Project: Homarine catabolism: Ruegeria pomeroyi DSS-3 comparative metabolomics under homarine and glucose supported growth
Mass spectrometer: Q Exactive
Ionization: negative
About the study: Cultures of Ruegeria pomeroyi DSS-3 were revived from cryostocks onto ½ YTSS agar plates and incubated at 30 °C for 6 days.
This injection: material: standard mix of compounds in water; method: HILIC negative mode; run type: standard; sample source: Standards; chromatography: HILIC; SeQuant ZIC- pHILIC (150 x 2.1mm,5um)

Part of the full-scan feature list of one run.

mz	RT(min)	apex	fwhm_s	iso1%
61.016	10.38	8.1e4	11	-
165.077	10.39	6.1e4	31	-
108.038	10.39	6.1e4	29	-
298.039	10.39	5.0e4	6	-
80.916	10.42	4.9e4	11	-
130.086	10.42	3.6e4	11	-
292.192	10.44	3.7e4	9	-
82.048	10.46	3.5e4	8	-
96.976	10.47	2.4e5	34	-
225.089	10.47	6.1e4	14	-
158.072	10.47	3.5e4	20	-
89.023	10.49	2.8e5	28	-
250.093	10.49	2.6e5	26	-
473.283	10.49	4.7e4	44	-
332.084	10.49	4.0e4	25	-
131.035	10.52	3.8e5	4	-
157.051	10.52	2.7e5	4	-
122.035	10.52	2.5e5	4	-
116.927	10.52	2.0e5	55	-
107.024	10.52	2.0e5	4	-
66.009	10.52	1.9e5	11	-
108.019	10.52	1.7e5	7	-
177.077	10.52	1.5e5	7	-
149.046	10.52	1.5e5	5	-
111.055	10.52	1.5e5	45	-
198.078	10.52	1.4e5	8	-
172.062	10.52	1.4e5	6	-
146.071	10.52	1.4e5	13	-
69.008	10.52	9.9e4	10	-
213.089	10.52	8.4e4	17	-
61.016	10.52	8.2e4	12	-
138.030	10.52	8.1e4	7	-
201.077	10.52	7.8e4	7	-
228.089	10.52	7.3e4	11	-
166.061	10.52	7.2e4	18	-
139.050	10.52	6.8e4	25	-
119.024	10.52	6.6e4	30	-
162.078	10.52	6.5e4	10	-
183.067	10.52	6.5e4	19	-
164.046	10.52	6.5e4	9	-
140.046	10.52	6.3e4	41	-
196.062	10.52	6.1e4	15	-
203.093	10.52	5.7e4	27	-
76.987	10.52	5.4e4	13	-
156.056	10.52	5.0e4	9	-
188.057	10.52	4.8e4	10	-
191.093	10.52	4.1e4	12	-
98.035	10.52	4.0e4	11	-
110.024	10.52	3.8e4	16	-
98.024	10.54	2.4e5	26	-
172.007	10.54	4.9e4	63	-
61.002	10.55	1.4e5	10	-
100.039	10.57	1.2e5	19	-
298.039	10.57	4.0e4	8	-
201.040	10.58	5.4e4	32	-
226.827	10.58	4.4e4	29	-
116.071	10.58	4.1e4	16	-
144.975	10.58	4.1e4	20	-
188.064	10.60	1.5e5	23	-
290.125	10.60	6.5e4	10	-
71.013	10.60	5.9e4	36	-
218.067	10.62	3.4e5	24	-
258.047	10.62	6.0e4	22	-
169.050	10.63	5.8e4	25	-
84.989	10.63	4.2e4	10	-
143.555	10.65	1.8e5	19	-
240.049	10.65	1.7e5	24	-
310.102	10.65	1.7e5	23	-
310.090	10.65	7.7e4	22	-
424.058	10.65	5.8e4	20	-
112.039	10.65	5.4e4	39	-
200.056	10.65	5.3e4	7	-
185.082	10.65	4.4e4	20	-
341.109	10.65	4.2e4	14	-
116.034	10.66	5.5e4	63	-
227.201	10.66	5.2e4	73	-
170.996	10.66	5.0e4	53	-
78.918	10.66	3.8e4	10	-
78.966	10.68	5.0e4	90	-
125.060	10.68	4.5e4	30	-
82.048	10.68	3.6e4	30	-
80.916	10.70	3.5e4	14	-
61.017	10.71	1.3e5	6	-
61.003	10.71	8.8e4	9	-
347.011	10.73	1.3e5	27	-
121.028	10.74	1.5e5	84	-
143.070	10.74	1.3e5	28	-
123.901	10.74	6.5e4	66	-
112.014	10.76	5.0e4	69	-
155.034	10.78	1.1e5	16	-
111.044	10.78	1.1e5	27	-
93.033	10.79	3.8e5	16	-
84.019	10.79	6.6e4	32	-
246.930	10.79	4.9e4	30	-
61.027	10.79	4.0e4	12	-
166.022	10.79	3.5e4	8	-
61.017	10.81	1.7e5	5	-
122.035	10.81	1.5e5	8	-
200.094	10.81	5.9e4	26	-
152.046	10.81	5.2e4	44	-
